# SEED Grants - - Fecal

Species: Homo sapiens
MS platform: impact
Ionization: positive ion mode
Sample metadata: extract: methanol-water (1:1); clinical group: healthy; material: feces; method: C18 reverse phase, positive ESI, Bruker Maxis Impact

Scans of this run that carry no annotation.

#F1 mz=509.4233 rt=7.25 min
m/z;Height
71.0891;0.096
85.1059;0.188
89.0640;0.817
104.1111;0.085
133.0917;1.000
177.1198;0.401
207.0607;0.082
251.0907;0.120
274.1908;0.135
277.1063;0.095
289.1716;0.132
296.2035;0.164
318.2203;0.171
327.2152;0.091
333.1987;0.169
340.2320;0.277
340.7324;0.099
377.2266;0.083
475.3220;0.093
483.3059;0.099
483.8067;0.084
507.3467;0.320

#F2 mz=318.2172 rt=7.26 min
m/z;Height
139.0580;0.045
145.0229;0.067
149.0656;0.080
150.0698;0.071
161.0718;0.143
163.0342;0.096
181.0448;0.090
183.0855;0.117
189.0504;0.089
205.0988;0.127
207.0612;0.280
225.0731;0.065
227.1141;0.097
233.0789;0.224
251.0905;0.373
252.0923;0.038
259.0951;0.032
277.1058;0.270
278.1103;0.037
296.2053;0.112
296.7056;0.040
318.2183;1.000

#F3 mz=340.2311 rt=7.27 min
m/z;Height
95.0897;0.044
105.0379;0.047
161.0709;0.069
163.0343;0.094
163.0818;0.037
181.0449;0.068
183.0852;0.063
189.0502;0.075
205.0982;0.064
207.0620;0.178
225.0727;0.055
227.1139;0.058
233.0782;0.184
249.1251;0.057
251.0903;0.285
268.3108;0.144
277.1053;0.203
303.1221;0.041
318.2179;0.141
321.1329;0.073
338.3294;0.094
340.2314;1.000

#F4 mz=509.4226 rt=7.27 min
m/z;Height
71.0903;0.144
85.1052;0.207
89.0635;0.931
104.1113;0.077
133.0907;1.000
134.0948;0.090
177.1184;0.486
184.0794;0.081
251.0909;0.104
274.1885;0.203
277.1066;0.081
289.1752;0.124
296.2036;0.188
296.7059;0.099
318.2199;0.130
327.2149;0.119
333.1991;0.216
340.2319;0.222
340.7329;0.100
377.2311;0.107
483.3068;0.142
507.3484;0.224

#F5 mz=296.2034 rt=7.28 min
m/z;Height
119.0059;0.053
126.0465;0.046
137.0157;0.035
139.0582;0.093
145.0229;0.108
161.0715;0.318
163.0338;0.295
181.0454;0.209
183.0853;0.271
189.0498;0.132
205.0998;0.203
207.0620;0.439
208.0659;0.035
225.0732;0.107
233.0786;0.379
234.0819;0.042
251.0882;0.550
252.0896;0.039
274.1901;0.086
275.2026;0.038
277.1057;0.350
296.2036;1.000

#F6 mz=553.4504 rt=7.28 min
m/z;Height
71.0895;0.109
85.1050;0.193
89.0637;0.845
133.0910;1.000
134.0946;0.079
177.1183;0.420
221.1468;0.084
251.0897;0.072
296.2036;0.198
296.7075;0.063
318.2182;0.215
318.7203;0.085
340.2315;0.125
340.7320;0.064
362.2455;0.113
371.2411;0.091
384.2610;0.091
504.3469;0.090
519.3515;0.091
527.3385;0.074
527.8405;0.079
551.3762;0.120

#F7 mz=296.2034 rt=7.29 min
m/z;Height
100.9968;0.048
119.0067;0.038
139.0577;0.119
145.0225;0.092
148.0627;0.044
161.0713;0.276
163.0343;0.220
181.0466;0.142
183.0854;0.216
189.0501;0.135
205.0991;0.205
207.0613;0.424
208.0642;0.037
225.0718;0.073
233.0782;0.296
234.0815;0.038
251.0889;0.496
252.0916;0.050
274.1890;0.066
277.1059;0.338
278.1051;0.038
296.2038;1.000

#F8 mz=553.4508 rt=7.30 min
m/z;Height
71.0899;0.097
85.1050;0.180
89.0640;0.765
113.1364;0.061
133.0911;1.000
134.0942;0.089
177.1191;0.492
251.0898;0.079
296.2050;0.172
296.7063;0.088
318.2181;0.335
318.7193;0.110
340.2321;0.149
340.7334;0.079
362.2449;0.100
371.2430;0.081
384.2609;0.171
384.7645;0.071
504.3499;0.072
505.3244;0.057
519.3533;0.060
551.3778;0.102

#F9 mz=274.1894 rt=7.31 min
m/z;Height
100.9952;0.153
113.0397;0.056
119.0074;0.137
126.0493;0.136
135.0531;0.054
137.0178;0.137
139.0574;0.202
145.0216;0.331
148.0631;0.174
161.0713;0.616
163.0346;0.534
181.0447;0.443
183.0850;0.563
189.0505;0.375
207.0619;0.962
208.0636;0.072
225.0729;0.224
231.0610;0.054
233.0785;0.547
251.0885;0.985
252.0918;0.079
274.1898;1.000

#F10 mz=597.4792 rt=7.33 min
m/z;Height
71.0897;0.099
85.1052;0.204
89.0641;0.842
113.1373;0.110
117.0957;0.094
127.1530;0.073
133.0913;1.000
134.0946;0.082
177.1192;0.488
183.2179;0.103
318.2191;0.262
318.7200;0.099
340.2322;0.162
362.2450;0.328
362.7477;0.133
384.2614;0.165
406.2744;0.082
415.2696;0.094
428.2894;0.116
531.4060;0.118
548.3751;0.107
594.4133;0.075

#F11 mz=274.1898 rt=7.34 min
m/z;Height
100.9951;0.158
119.0066;0.162
126.0496;0.184
135.0535;0.056
137.0174;0.114
139.0578;0.183
145.0222;0.192
148.0623;0.134
160.0651;0.051
161.0714;0.577
163.0346;0.767
181.0446;0.386
182.0776;0.056
183.0852;0.508
189.0511;0.401
205.0499;0.050
207.0614;0.957
208.0626;0.060
225.0724;0.187
233.0785;0.616
251.0894;1.000
274.1900;0.988

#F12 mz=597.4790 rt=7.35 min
m/z;Height
71.0892;0.076
85.1053;0.151
89.0636;0.703
113.1374;0.063
117.0957;0.067
133.0912;1.000
134.0944;0.068
177.1186;0.434
183.2185;0.114
318.2184;0.192
340.2301;0.196
340.7335;0.089
362.2456;0.255
362.7466;0.129
384.2586;0.191
384.7617;0.087
406.2764;0.086
415.2701;0.062
428.2881;0.086
531.4020;0.099
548.3789;0.097
594.4077;0.075

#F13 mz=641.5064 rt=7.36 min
m/z;Height
85.1058;0.143
89.0638;0.634
117.0962;0.070
127.1531;0.072
133.0912;1.000
134.0941;0.070
177.1188;0.467
183.2177;0.127
221.1465;0.095
325.2117;0.126
337.1167;0.098
340.2319;0.198
340.7331;0.072
362.2456;0.164
362.7452;0.073
384.2598;0.134
406.2743;0.218
406.7773;0.110
428.2866;0.077
575.4351;0.096
592.4021;0.101
638.4417;0.086

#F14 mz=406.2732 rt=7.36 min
m/z;Height
89.0634;0.034
133.0921;0.022
161.0716;0.029
163.0350;0.033
183.0848;0.023
196.0934;0.024
205.0979;0.022
207.0614;0.079
225.0720;0.024
227.1113;0.025
233.0779;0.078
251.0897;0.142
252.0938;0.020
252.1755;0.043
277.1066;0.106
303.1198;0.028
315.1705;0.031
321.1350;0.044
365.1656;0.030
384.2592;0.130
384.7616;0.046
406.2730;1.000

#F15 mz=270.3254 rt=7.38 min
m/z;Height
85.1064;0.088
100.9969;0.084
119.0029;0.075
126.0496;0.062
137.0192;0.051
139.0592;0.044
145.0216;0.128
161.0696;0.155
163.0348;0.235
181.0447;0.077
183.0842;0.086
189.0502;0.151
207.0622;0.261
210.9762;0.058
225.0737;0.059
233.0765;0.122
251.0903;0.154
270.3258;1.000

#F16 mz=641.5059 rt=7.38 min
m/z;Height
85.1052;0.167
89.0639;0.716
113.1362;0.066
117.0961;0.092
133.0914;1.000
134.0942;0.089
177.1189;0.530
183.2171;0.159
221.1452;0.075
270.3251;0.169
325.2100;0.165
337.1173;0.133
340.2328;0.261
340.7341;0.080
362.2464;0.178
362.7468;0.084
384.2594;0.190
406.2743;0.110
428.2874;0.089
575.4355;0.150
592.4037;0.126
638.4391;0.115

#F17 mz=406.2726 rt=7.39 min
m/z;Height
89.0635;0.032
161.0716;0.034
163.0323;0.032
181.0449;0.032
183.0862;0.033
189.0504;0.024
196.0923;0.023
205.0997;0.024
207.0622;0.075
227.1117;0.021
233.0788;0.074
249.1280;0.020
251.0893;0.139
252.1751;0.029
277.1064;0.089
293.1554;0.020
315.1695;0.025
321.1305;0.037
365.1653;0.024
384.2602;0.091
384.7629;0.050
406.2740;1.000

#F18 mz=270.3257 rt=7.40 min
m/z;Height
85.1046;0.101
100.9961;0.084
161.0712;0.172
163.0352;0.144
174.9544;0.187
182.9802;0.073
183.0860;0.130
189.0502;0.087
192.9644;0.435
207.0627;0.235
208.9610;0.131
210.9751;0.578
226.9711;0.165
228.9868;1.000
239.0463;0.145
244.9828;0.087
246.9986;0.088
251.0896;0.133
254.9669;0.078
257.0549;0.330
267.0419;0.217
270.3242;0.782

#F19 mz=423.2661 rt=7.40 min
m/z;Height
134.9892;0.100
153.0008;0.430
162.9856;0.322
180.9967;1.000
181.9998;0.049
199.0080;0.155
237.0614;0.046

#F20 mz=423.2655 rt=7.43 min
m/z;Height
89.0639;0.030
133.0912;0.022
134.9894;0.119
153.0006;0.488
162.9854;0.357
180.9964;1.000
181.9998;0.048
199.0076;0.149
237.0611;0.041

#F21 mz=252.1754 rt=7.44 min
m/z;Height
100.9958;0.196
113.0414;0.129
119.0072;0.171
126.0490;0.357
137.0168;0.215
139.0576;0.439
145.0222;0.278
148.0633;0.213
161.0185;0.074
161.0713;0.630
163.0347;0.955
174.9524;0.069
181.0451;0.625
189.0506;0.420
192.9670;0.137
205.0481;0.078
207.0622;1.000
210.9753;0.224
225.0720;0.170
228.9857;0.241
233.0764;0.415
252.1750;0.221

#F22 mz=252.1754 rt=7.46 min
m/z;Height
100.9942;0.167
119.0067;0.217
126.0502;0.267
135.0542;0.095
137.0169;0.164
139.0568;0.503
145.0226;0.349
148.0628;0.161
154.9475;0.153
161.0715;0.721
163.0338;0.877
174.9534;0.107
181.0444;0.557
189.0498;0.344
190.9706;0.111
192.9650;0.218
207.0606;1.000
210.9751;0.315
225.0710;0.187
228.9872;0.558
233.0782;0.402
252.1777;0.249

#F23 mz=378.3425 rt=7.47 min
m/z;Height
71.0904;0.229
85.1050;0.258
89.0638;1.000
90.0670;0.057
95.0908;0.063
123.0902;0.062
133.0909;0.619
151.1031;0.109
159.1227;0.075
177.1184;0.106
195.1308;0.308
196.1345;0.115
210.9751;0.225
228.9869;0.266
230.1632;0.263
233.0782;0.112
251.0911;0.082
277.1060;0.074
285.0500;0.163
341.1153;0.086
355.2288;0.111
373.2390;0.078

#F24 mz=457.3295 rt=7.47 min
m/z;Height
230.1609;0.009
231.0937;0.005
252.1766;0.009
274.1891;0.005
275.1208;0.025
275.2005;0.005
276.1226;0.005
296.2049;0.006
301.2143;0.007
340.2896;0.006
345.2403;0.006
389.2702;0.012
399.3228;0.050
400.3261;0.011
415.2872;0.014
433.2972;0.012
454.3123;0.023
454.8128;0.008
455.3488;0.055
457.3304;1.000

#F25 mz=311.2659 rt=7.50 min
m/z;Height
105.0378;0.297
109.1058;0.088
149.0652;0.548
278.2551;0.085
311.2667;1.000

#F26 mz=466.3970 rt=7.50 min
m/z;Height
71.0896;0.144
85.1051;0.225
89.0635;1.000
90.0669;0.057
97.1049;0.041
111.1228;0.034
133.0910;0.739
134.0946;0.051
151.1007;0.037
177.1187;0.303
178.1202;0.036
183.2172;0.039
195.1265;0.033
230.1613;0.076
239.1582;0.052
252.1758;0.128
274.1878;0.048
277.1051;0.033
283.1836;0.105
296.2023;0.092
296.7071;0.053
463.3129;0.065

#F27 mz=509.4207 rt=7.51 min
m/z;Height
71.0898;0.114
85.1049;0.185
89.0636;0.990
111.1223;0.041
133.0903;1.000
134.0939;0.085
177.1186;0.315
183.2165;0.098
239.1570;0.037
251.0866;0.049
274.1892;0.203
283.1848;0.043
296.2032;0.210
296.7068;0.097
318.2151;0.195
318.7222;0.053
327.2101;0.113
338.3264;0.038
340.2294;0.090
340.7292;0.050
460.3157;0.072
507.3264;0.143

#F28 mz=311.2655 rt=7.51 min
m/z;Height
91.0572;0.051
105.0375;0.221
107.0876;0.103
121.1076;0.062
149.0632;0.415
165.0672;0.063
191.0795;0.083
199.1588;0.051
278.2578;0.056
311.2654;1.000

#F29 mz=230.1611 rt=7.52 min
m/z;Height
98.9767;0.085
100.0338;0.078
100.9950;0.375
113.0413;0.174
117.0418;0.067
119.0071;0.449
126.0496;0.282
133.0215;0.075
137.0176;0.454
139.0584;0.301
143.0075;0.156
145.0220;0.546
155.0294;0.060
161.0183;0.178
163.0334;1.000
164.0365;0.058
181.0437;0.783
189.0490;0.174
198.1342;0.084
207.0612;0.623
215.0320;0.109
225.0710;0.195

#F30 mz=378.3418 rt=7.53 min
m/z;Height
71.0888;0.205
85.1047;0.208
87.0463;0.061
89.0634;1.000
90.0680;0.111
107.0748;0.125
133.0909;0.551
134.0951;0.085
135.1205;0.065
145.1092;0.134
147.1198;0.125
149.1074;0.059
151.1004;0.143
159.1223;0.087
161.1373;0.057
173.1376;0.078
177.1178;0.072
181.0435;0.084
195.1281;0.345
196.1293;0.061
207.0607;0.073
251.0836;0.075

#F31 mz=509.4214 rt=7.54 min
m/z;Height
71.0902;0.084
85.1058;0.174
87.0487;0.069
89.0632;1.000
107.0758;0.062
113.1364;0.050
117.0955;0.049
133.0905;0.838
134.0932;0.079
177.1183;0.346
183.2152;0.100
251.0862;0.055
274.1879;0.193
296.2024;0.189
296.7021;0.079
318.2153;0.120
318.7171;0.063
327.2117;0.111
338.3271;0.054
340.2292;0.146
460.3175;0.102
507.3289;0.122

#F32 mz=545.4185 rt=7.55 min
m/z;Height
487.3767;0.010
503.3402;0.009
543.4032;0.021
545.4189;1.000

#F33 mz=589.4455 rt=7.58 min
m/z;Height
409.3589;0.011
547.3688;0.013
587.4302;0.025
589.4463;1.000

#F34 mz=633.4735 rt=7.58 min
m/z;Height
591.3979;0.014
631.4568;0.030
633.4738;1.000

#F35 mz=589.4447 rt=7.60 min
m/z;Height
409.3583;0.008
547.3684;0.013
551.3488;0.006
587.4297;0.023
589.4457;1.000

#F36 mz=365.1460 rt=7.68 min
m/z;Height
98.9799;0.053
109.1056;0.057
116.9911;0.052
119.0890;0.076
133.1047;0.084
135.1217;0.112
145.1088;0.076
159.0018;0.165
161.1408;0.060
177.0152;0.090
197.0223;0.098
233.0763;0.050
243.1063;0.058
245.0767;0.058
251.0892;0.064
263.2032;0.060
303.2041;0.055
365.1467;1.000

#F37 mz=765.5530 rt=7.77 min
m/z;Height
337.1117;0.012
393.2717;0.010
451.2796;0.040
452.2826;0.010
762.5244;0.010
763.5238;0.013
765.5540;1.000

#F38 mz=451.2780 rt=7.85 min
m/z;Height
89.0620;0.097
97.1061;0.027
105.0740;0.025
133.0892;0.093
135.1214;0.029
149.1401;0.030
187.1506;0.030
195.1290;0.028
205.1637;0.024
229.1641;0.024
239.1554;0.046
245.2330;0.046
269.2412;0.033
367.2674;0.026
395.2111;0.072
396.2134;0.034
413.3180;0.034
435.3170;0.026
448.3201;0.062
449.2589;0.049
449.3251;0.078
451.2792;1.000

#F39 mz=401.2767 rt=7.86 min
m/z;Height
95.0536;0.020
98.9778;0.011
113.0628;0.069
123.1208;0.010
125.0257;0.044
149.0638;0.012
161.1357;0.014
177.0127;0.009
188.1152;0.010
197.1229;0.011
209.1312;0.013
218.1252;0.014
299.2422;0.011
311.3025;0.012
333.2213;0.023
341.2526;0.015
357.2253;0.015
375.2299;0.031
376.2368;0.013
399.2363;0.014
399.3187;0.433
401.2768;1.000

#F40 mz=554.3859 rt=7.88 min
m/z;Height
133.0889;0.013
175.1379;0.006
177.1155;0.009
327.2071;0.006
389.2628;0.006
441.3356;0.008
447.3054;0.005
551.3956;0.043
551.8792;0.015
552.3787;0.017
554.3867;1.000

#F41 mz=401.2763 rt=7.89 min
m/z;Height
95.0523;0.037
95.0888;0.021
105.0360;0.017
109.1055;0.024
113.0627;0.067
116.9890;0.017
119.0887;0.018
121.1041;0.021
125.0248;0.053
133.1048;0.014
161.1375;0.019
163.0823;0.028
176.1193;0.014
209.1330;0.014
215.0288;0.021
311.2990;0.019
375.2350;0.014
398.3514;0.022
399.3178;0.687
401.2767;1.000

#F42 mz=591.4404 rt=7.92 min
m/z;Height
411.3726;1.000
412.3759;0.337
413.3796;0.048
429.3830;0.035
589.4427;0.884
591.4474;0.054

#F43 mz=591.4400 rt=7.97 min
m/z;Height
411.3719;1.000
412.3760;0.341
413.3804;0.042
429.3848;0.037
589.4428;0.895

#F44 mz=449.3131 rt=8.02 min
m/z;Height
89.0621;0.012
95.0903;0.012
149.1371;0.011
163.1590;0.011
165.0937;0.016
321.2258;0.011
362.2729;0.018
364.3415;0.011
405.3157;0.012
432.3254;0.014
446.3434;0.011
446.3896;0.025
447.2536;0.015
447.3120;0.071
449.3136;1.000

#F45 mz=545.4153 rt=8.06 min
m/z;Height
337.1141;0.010
543.3922;0.007
545.4156;1.000

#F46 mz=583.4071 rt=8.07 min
m/z;Height
89.0624;0.011
117.0959;0.007
133.0890;0.017
177.1161;0.010
267.1628;0.009
317.1787;0.005
371.2424;0.008
567.4566;0.006
580.3993;0.015
580.8926;0.012
581.3398;0.008
581.3867;0.014
581.4198;0.017
583.4072;1.000

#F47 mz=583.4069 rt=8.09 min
m/z;Height
117.0943;0.008
175.1379;0.007
267.1642;0.012
580.3969;0.017
580.8970;0.009
581.4023;0.018
583.4077;1.000

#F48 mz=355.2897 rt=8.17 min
m/z;Height
95.0501;0.124
96.0552;0.037
98.9764;0.035
113.0632;0.244
277.2572;0.105
325.2134;0.043
355.2892;1.000

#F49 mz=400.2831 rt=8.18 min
m/z;Height
87.0288;0.171
98.9755;0.215
116.9892;0.169
121.1055;0.177
133.1047;0.220
135.1195;0.208
147.1201;0.168
163.1503;0.230
198.1305;0.423
210.1326;0.348
219.1380;0.496
266.2897;1.000
321.2845;0.388
335.2305;0.277
359.2337;0.650
360.2381;0.182
377.2454;0.825
378.2532;0.310
397.3361;0.195
398.2941;0.177
398.3494;0.689
400.2855;0.323

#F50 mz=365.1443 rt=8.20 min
m/z;Height
95.0509;0.051
105.0369;0.111
243.1007;0.050
363.2224;0.045
365.1432;1.000

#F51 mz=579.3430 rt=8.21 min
m/z;Height
152.9983;0.074
162.9827;0.084
180.9940;0.487
199.0050;0.102
216.9951;0.096
219.0107;0.071
235.0053;0.339
237.0576;0.098
244.9901;0.199
263.0010;1.000
264.0042;0.096
275.0754;0.030
281.0119;0.050
291.0699;0.035
293.1238;0.030
319.0656;0.138
337.0769;0.033
375.1275;0.034
393.1403;0.058
449.2047;0.064
576.4106;0.039
577.4204;0.068

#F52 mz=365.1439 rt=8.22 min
m/z;Height
133.1000;0.055
365.1430;1.000

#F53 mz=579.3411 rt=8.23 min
m/z;Height
152.9984;0.082
162.9829;0.076
180.9936;0.529
191.0141;0.048
199.0036;0.105
216.9947;0.076
219.0103;0.092
235.0048;0.403
236.0090;0.036
237.0577;0.093
244.9896;0.200
263.0007;1.000
264.0056;0.083
291.0700;0.030
293.1192;0.035
319.0653;0.123
375.1300;0.046
393.1372;0.051
449.2027;0.077
576.4050;0.066
577.3937;0.059
577.4176;0.069

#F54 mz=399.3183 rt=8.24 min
m/z;Height
266.2910;0.104
397.3042;0.248
399.3173;1.000

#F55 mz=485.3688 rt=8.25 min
m/z;Height
320.9065;0.018
443.3360;0.027
465.3304;0.017
482.3433;0.031
482.4121;0.035
483.3120;0.030
483.3618;0.083
483.3890;0.092
485.3662;1.000

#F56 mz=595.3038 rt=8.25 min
m/z;Height
179.0750;0.021
180.9921;0.040
235.0064;0.025
244.9915;0.022
262.9992;0.098
315.1011;0.031
319.0621;0.027
449.2019;0.023
462.2534;0.023
463.2540;0.019
499.2522;0.018
527.2416;0.019
533.2621;0.046
534.2634;0.018
535.2818;0.089
536.2841;0.058
545.2554;0.019
592.3973;0.038
592.4370;0.038
593.2881;0.497
593.4094;0.071
595.3047;1.000

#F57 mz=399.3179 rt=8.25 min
m/z;Height
266.2905;0.120
397.2164;0.035
397.3000;0.182
399.3179;1.000

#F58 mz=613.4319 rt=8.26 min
m/z;Height
109.1036;0.010
133.0968;0.009
263.0939;0.008
269.1426;0.024
315.1051;0.018
317.1797;0.039
389.1760;0.008
485.3574;0.012
539.2435;0.018
541.2619;0.010
561.2567;0.032
609.8709;0.008
609.9208;0.017
610.4222;0.043
610.9347;0.010
611.4209;0.066
611.9175;0.011
613.4326;1.000

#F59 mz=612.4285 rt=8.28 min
m/z;Height
115.0888;0.005
117.0915;0.006
175.1364;0.006
269.1403;0.011
275.0343;0.008
315.1039;0.012
317.1850;0.015
351.1507;0.007
389.1796;0.006
487.1785;0.005
541.2628;0.005
561.2518;0.010
609.3705;0.026
609.4221;0.063
609.8658;0.015
609.9232;0.047
610.3629;0.011
610.4327;0.024
610.9065;0.007
612.4276;1.000

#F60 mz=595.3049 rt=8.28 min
m/z;Height
180.9943;0.024
337.1197;0.009
449.2430;0.010
461.2420;0.013
462.2490;0.015
507.2422;0.013
533.2661;0.058
534.2695;0.023
535.2817;0.132
536.2832;0.045
537.2925;0.011
565.2853;0.009
566.2641;0.014
567.2657;0.011
567.3179;0.009
592.3566;0.008
592.4161;0.018
592.4403;0.019
593.2886;0.376
593.3986;0.035
593.4447;0.019
595.3037;1.000

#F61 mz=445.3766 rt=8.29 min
m/z;Height
79.0572;0.057
105.0725;0.069
107.0879;0.050
109.1038;0.043
135.1195;0.095
149.1353;0.043
157.1028;0.057
159.1198;0.100
175.1159;0.063
191.1091;0.065
231.2150;0.041
239.1836;0.045
287.2099;0.042
389.1795;0.049
393.3604;0.073
409.3582;0.048
410.3620;0.044
411.3657;0.064
425.3498;0.063
427.3611;0.071
442.3358;0.149
443.3408;1.000

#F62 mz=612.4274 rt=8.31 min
m/z;Height
269.1438;0.005
283.2694;0.006
315.1034;0.008
317.1797;0.013
389.1792;0.006
417.2486;0.006
609.3607;0.010
609.4227;0.033
609.8739;0.005
609.9183;0.016
610.3501;0.007
610.4258;0.013
612.4272;1.000

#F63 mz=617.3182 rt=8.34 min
m/z;Height
179.0709;0.097
259.0413;0.128
269.1407;0.228
275.0359;0.083
315.1031;0.325
316.1087;0.067
317.1784;0.121
331.1003;0.073
389.1793;0.130
393.9769;0.068
455.9932;0.071
476.0008;0.066
477.9986;0.111
540.0183;0.240
543.2401;0.068
558.0236;0.072
561.2570;0.153
613.4357;0.104
613.9304;0.405
614.4403;0.330
615.4427;0.266
617.3198;1.000
